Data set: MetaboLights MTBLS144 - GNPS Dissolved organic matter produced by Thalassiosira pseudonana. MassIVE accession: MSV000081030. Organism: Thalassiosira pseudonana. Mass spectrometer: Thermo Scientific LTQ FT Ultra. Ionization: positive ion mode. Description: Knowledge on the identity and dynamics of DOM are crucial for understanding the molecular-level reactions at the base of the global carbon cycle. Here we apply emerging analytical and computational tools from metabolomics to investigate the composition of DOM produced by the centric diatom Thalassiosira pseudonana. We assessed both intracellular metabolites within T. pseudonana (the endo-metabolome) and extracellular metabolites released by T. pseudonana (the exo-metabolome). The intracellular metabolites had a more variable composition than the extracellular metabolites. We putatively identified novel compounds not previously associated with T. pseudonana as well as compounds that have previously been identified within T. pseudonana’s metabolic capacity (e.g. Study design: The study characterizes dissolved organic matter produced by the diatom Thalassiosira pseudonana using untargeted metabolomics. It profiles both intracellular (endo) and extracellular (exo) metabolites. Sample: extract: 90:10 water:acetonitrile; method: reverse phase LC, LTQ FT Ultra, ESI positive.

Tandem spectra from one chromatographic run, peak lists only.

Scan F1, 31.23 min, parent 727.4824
[433.332] 322
[582.154] 385
[588.093] 381
[590.886] 608
[598.553] 464
[601.053] 500
[641.385] 999
[654.479] 345
[658.266] 968
[668.407] 718

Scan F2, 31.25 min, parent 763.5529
[609.285] 135
[626.099] 247
[627.174] 204
[636.269] 999
[637.403] 205
[664.031] 240
[678.804] 295
[695.474] 129
[704.920] 131
[709.656] 148

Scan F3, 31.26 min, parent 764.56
[493.170] 349
[561.155] 365
[628.917] 836
[635.581] 662
[641.322] 510
[652.293] 463
[657.437] 427
[695.452] 330
[696.966] 397
[719.349] 999

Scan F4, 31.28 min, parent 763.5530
[509.192] 447
[511.454] 260
[558.776] 479
[566.677] 263
[626.374] 434
[636.319] 689
[694.508] 999
[699.261] 310
[705.278] 310
[716.638] 330

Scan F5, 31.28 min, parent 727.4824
[436.659] 540
[574.823] 284
[589.790] 730
[600.323] 496
[627.421] 525
[641.649] 290
[642.404] 999
[643.420] 431
[658.604] 460
[669.083] 495

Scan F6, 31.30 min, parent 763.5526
[286.245] 455
[545.929] 433
[569.120] 436
[601.358] 697
[626.817] 999
[658.846] 369
[678.458] 596
[694.723] 611
[695.340] 731
[696.866] 942

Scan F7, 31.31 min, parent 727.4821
[307.375] 648
[428.074] 527
[559.470] 758
[590.754] 819
[608.935] 667
[641.590] 864
[642.656] 519
[662.690] 999
[669.347] 582
[689.825] 562

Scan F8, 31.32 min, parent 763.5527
[497.937] 286
[578.617] 209
[597.638] 188
[626.394] 284
[636.612] 999
[646.529] 185
[678.382] 223
[693.746] 312
[694.475] 182
[695.135] 354

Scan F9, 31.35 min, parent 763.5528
[508.178] 255
[544.406] 344
[604.552] 286
[620.255] 313
[636.250] 457
[653.869] 361
[678.559] 292
[694.521] 999
[705.365] 538
[715.796] 344

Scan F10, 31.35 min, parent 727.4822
[318.788] 282
[401.149] 295
[434.389] 264
[508.237] 434
[590.942] 722
[612.055] 271
[641.163] 268
[658.869] 519
[680.627] 999
[685.143] 307

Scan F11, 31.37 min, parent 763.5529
[370.369] 618
[626.823] 930
[636.590] 999
[644.524] 391
[655.767] 389
[694.510] 737
[705.463] 590
[716.413] 608
[718.144] 461
[734.387] 389

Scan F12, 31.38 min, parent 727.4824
[280.888] 281
[541.241] 242
[566.558] 289
[590.540] 392
[642.401] 225
[658.626] 469
[659.674] 999
[670.477] 343
[680.859] 640
[690.833] 214

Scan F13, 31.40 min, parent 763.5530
[438.841] 548
[476.829] 673
[602.420] 497
[626.761] 999
[635.817] 578
[636.414] 996
[694.972] 648
[703.959] 625
[704.753] 554
[741.587] 480

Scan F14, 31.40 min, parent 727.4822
[443.885] 366
[590.580] 677
[591.130] 553
[600.567] 560
[610.611] 489
[611.589] 361
[641.284] 999
[642.283] 505
[681.364] 472
[690.085] 470

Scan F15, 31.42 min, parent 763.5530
[426.266] 239
[426.834] 190
[436.508] 252
[489.312] 212
[589.399] 176
[626.754] 999
[627.919] 291
[636.431] 614
[703.486] 386
[717.780] 274

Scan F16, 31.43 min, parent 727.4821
[407.323] 478
[540.389] 915
[590.661] 805
[600.659] 653
[612.531] 751
[615.848] 555
[627.999] 662
[642.335] 479
[658.924] 472
[680.836] 999

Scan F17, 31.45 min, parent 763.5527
[377.342] 519
[411.104] 597
[413.033] 517
[459.558] 477
[602.761] 933
[636.652] 999
[694.946] 619
[704.858] 876
[717.109] 464
[729.251] 556

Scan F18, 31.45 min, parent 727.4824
[295.281] 333
[455.223] 485
[562.302] 478
[590.628] 596
[600.164] 366
[642.437] 526
[643.439] 999
[659.968] 432
[680.687] 783
[685.905] 356

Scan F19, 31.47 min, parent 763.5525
[508.226] 888
[568.569] 486
[577.397] 467
[626.556] 578
[636.394] 999
[675.550] 451
[677.242] 633
[689.178] 456
[711.232] 800
[716.865] 502

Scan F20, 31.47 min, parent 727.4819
[464.701] 510
[527.537] 466
[533.755] 316
[590.801] 951
[592.000] 402
[642.707] 302
[658.627] 999
[659.861] 408
[662.810] 256
[680.743] 294

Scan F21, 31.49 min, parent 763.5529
[490.533] 330
[508.769] 255
[547.318] 215
[558.602] 276
[568.567] 455
[605.793] 285
[626.676] 999
[694.689] 758
[695.867] 660
[709.563] 390

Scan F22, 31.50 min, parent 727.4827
[404.313] 452
[487.903] 602
[512.401] 390
[542.691] 531
[610.784] 497
[611.736] 498
[641.128] 545
[655.379] 729
[659.622] 404
[680.747] 999

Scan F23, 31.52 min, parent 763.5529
[416.145] 469
[427.118] 584
[468.711] 999
[575.898] 406
[583.224] 483
[590.564] 461
[627.008] 618
[637.387] 620
[678.795] 446
[703.368] 468

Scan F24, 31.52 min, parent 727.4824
[564.988] 463
[591.946] 475
[597.431] 359
[609.323] 486
[641.549] 771
[642.523] 909
[643.133] 294
[668.793] 717
[679.343] 596
[681.573] 999

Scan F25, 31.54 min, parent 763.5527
[327.164] 572
[535.678] 534
[558.757] 716
[608.520] 479
[619.482] 931
[626.783] 999
[635.871] 757
[637.648] 427
[704.050] 940
[717.295] 843

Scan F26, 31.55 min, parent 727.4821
[413.093] 481
[532.822] 389
[590.748] 828
[591.575] 509
[600.940] 660
[609.205] 464
[642.221] 999
[658.616] 558
[659.772] 445
[681.051] 402

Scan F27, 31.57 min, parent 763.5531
[527.834] 243
[558.982] 359
[579.422] 323
[636.584] 349
[637.756] 238
[694.623] 999
[696.697] 204
[704.384] 291
[706.676] 822
[717.331] 251

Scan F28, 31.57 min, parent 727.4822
[396.238] 310
[461.470] 295
[519.245] 355
[540.754] 310
[589.845] 451
[610.802] 417
[612.096] 999
[641.281] 879
[642.287] 559
[658.792] 649

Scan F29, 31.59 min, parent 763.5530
[335.986] 241
[412.828] 999
[549.793] 581
[604.295] 484
[633.477] 466
[694.885] 336
[704.623] 305
[706.250] 261
[718.437] 318
[726.445] 248

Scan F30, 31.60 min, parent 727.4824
[333.895] 788
[412.201] 563
[506.812] 355
[544.399] 516
[590.654] 579
[591.701] 393
[641.389] 611
[642.659] 999
[658.460] 560
[668.728] 455

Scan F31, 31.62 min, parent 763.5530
[444.814] 226
[508.598] 267
[509.234] 270
[526.682] 221
[600.987] 306
[610.311] 278
[626.833] 347
[636.510] 999
[653.442] 443
[704.966] 459

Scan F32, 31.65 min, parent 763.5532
[300.072] 156
[518.165] 177
[559.777] 432
[626.904] 288
[687.654] 210
[694.439] 999
[695.888] 165
[697.258] 177
[704.330] 190
[717.049] 235

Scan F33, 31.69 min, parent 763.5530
[570.377] 329
[596.663] 259
[625.520] 805
[626.582] 220
[636.641] 421
[637.573] 999
[648.718] 332
[694.464] 487
[707.286] 217
[734.201] 191

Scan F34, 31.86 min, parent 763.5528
[386.819] 449
[509.253] 494
[579.252] 470
[593.700] 594
[626.982] 999
[636.495] 474
[695.356] 417
[696.088] 641
[717.610] 886
[736.732] 476

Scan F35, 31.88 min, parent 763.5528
[475.331] 624
[626.871] 680
[636.600] 999
[637.407] 667
[647.779] 910
[694.598] 809
[703.327] 476
[709.133] 708
[715.684] 636
[717.639] 526

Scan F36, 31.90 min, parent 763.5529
[418.318] 357
[428.950] 417
[457.973] 391
[522.988] 675
[548.809] 384
[609.970] 451
[636.331] 410
[636.863] 999
[644.552] 775
[647.615] 367

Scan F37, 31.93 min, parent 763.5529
[278.011] 168
[558.715] 172
[610.566] 170
[626.535] 999
[636.367] 661
[644.721] 280
[678.679] 204
[687.841] 572
[718.254] 243
[726.417] 190

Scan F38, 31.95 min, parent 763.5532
[439.423] 294
[510.405] 341
[531.231] 322
[549.229] 262
[558.696] 294
[569.907] 255
[587.569] 346
[636.464] 370
[694.455] 999
[704.414] 252

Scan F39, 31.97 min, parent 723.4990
[327.074] 131
[453.259] 202
[454.248] 45
[469.275] 391
[470.258] 100
[495.251] 999
[496.310] 240
[579.283] 330
[580.392] 91

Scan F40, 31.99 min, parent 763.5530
[548.919] 489
[603.098] 999
[624.991] 461
[626.415] 731
[627.009] 490
[635.295] 742
[636.131] 841
[647.348] 764
[717.149] 481
[724.399] 568

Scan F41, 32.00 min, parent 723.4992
[327.116] 178
[453.172] 235
[454.140] 71
[469.265] 382
[470.305] 94
[495.255] 999
[496.288] 253
[579.412] 365
[580.396] 103
[596.245] 55

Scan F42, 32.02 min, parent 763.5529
[334.208] 343
[521.128] 398
[626.839] 202
[636.392] 551
[659.176] 210
[679.633] 589
[695.729] 999
[704.735] 410
[709.968] 398
[717.152] 241

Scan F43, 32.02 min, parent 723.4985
[327.021] 145
[453.228] 329
[454.317] 57
[469.246] 359
[470.256] 76
[495.281] 999
[496.241] 196
[579.379] 457
[580.311] 114
[596.219] 42

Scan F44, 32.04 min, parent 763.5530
[506.112] 320
[531.678] 316
[552.417] 400
[627.016] 723
[636.383] 999
[646.645] 317
[663.619] 413
[678.188] 359
[695.494] 336
[716.084] 603

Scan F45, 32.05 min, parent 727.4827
[532.655] 245
[590.758] 398
[610.796] 659
[637.848] 279
[640.900] 257
[641.458] 534
[642.516] 999
[657.897] 290
[658.808] 373
[659.387] 255

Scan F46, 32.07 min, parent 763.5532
[474.037] 406
[510.251] 405
[539.042] 999
[602.283] 527
[626.357] 528
[632.079] 662
[694.587] 662
[695.569] 639
[704.779] 479
[724.722] 392

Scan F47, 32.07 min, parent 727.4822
[456.195] 492
[479.562] 379
[498.390] 491
[504.820] 414
[590.122] 650
[598.690] 621
[600.753] 670
[641.458] 850
[642.546] 999
[680.905] 522

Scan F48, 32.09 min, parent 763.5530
[354.767] 719
[490.869] 999
[579.320] 890
[599.654] 587
[602.402] 561
[626.426] 595
[636.664] 512
[647.674] 637
[704.889] 542
[736.575] 456

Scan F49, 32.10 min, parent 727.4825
[454.555] 251
[581.531] 291
[590.642] 373
[600.595] 244
[602.325] 463
[642.410] 573
[652.327] 316
[658.737] 999
[659.592] 589
[691.213] 515

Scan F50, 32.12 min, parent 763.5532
[587.973] 441
[626.543] 882
[627.677] 917
[636.501] 999
[637.026] 431
[646.776] 483
[694.611] 678
[695.750] 403
[716.675] 430
[726.868] 426

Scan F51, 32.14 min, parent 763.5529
[383.064] 384
[502.853] 473
[538.159] 575
[584.511] 388
[626.685] 854
[628.310] 346
[636.465] 999
[637.405] 685
[646.749] 470
[717.013] 775

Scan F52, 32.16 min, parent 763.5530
[510.469] 528
[530.859] 999
[594.752] 557
[607.139] 499
[617.910] 488
[626.150] 656
[629.926] 608
[636.244] 914
[637.533] 655
[694.857] 751

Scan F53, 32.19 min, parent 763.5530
[427.819] 296
[614.296] 472
[626.587] 376
[634.253] 310
[636.312] 999
[637.588] 364
[644.449] 388
[694.527] 991
[717.138] 311
[726.927] 355

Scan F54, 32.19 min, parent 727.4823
[409.236] 215
[561.246] 252
[590.929] 431
[600.545] 230
[632.168] 257
[641.401] 553
[642.387] 999
[658.470] 201
[662.855] 474
[680.373] 378

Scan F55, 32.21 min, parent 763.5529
[473.203] 235
[490.758] 853
[550.167] 268
[553.158] 494
[626.588] 410
[636.461] 702
[637.360] 456
[694.232] 999
[695.371] 472
[696.618] 287

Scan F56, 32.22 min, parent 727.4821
[428.844] 402
[444.722] 462
[522.753] 379
[532.684] 333
[554.721] 359
[590.065] 314
[606.377] 354
[637.547] 759
[642.665] 999
[658.736] 328

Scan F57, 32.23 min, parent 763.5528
[558.891] 320
[578.548] 613
[626.627] 649
[636.303] 999
[682.352] 274
[694.873] 536
[696.614] 372
[705.414] 384
[718.784] 264
[721.999] 348

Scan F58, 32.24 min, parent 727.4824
[590.696] 429
[598.062] 441
[618.470] 261
[641.348] 249
[642.344] 999
[643.210] 549
[644.374] 358
[658.592] 300
[659.505] 552
[691.763] 249

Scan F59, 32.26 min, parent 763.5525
[510.414] 309
[519.748] 433
[568.738] 246
[627.140] 484
[627.737] 576
[635.936] 501
[636.561] 999
[642.409] 355
[682.816] 447
[694.750] 843

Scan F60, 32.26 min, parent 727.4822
[423.182] 285
[590.186] 373
[591.376] 521
[601.624] 633
[605.520] 287
[641.112] 573
[642.381] 999
[658.593] 497
[669.323] 355
[670.048] 530
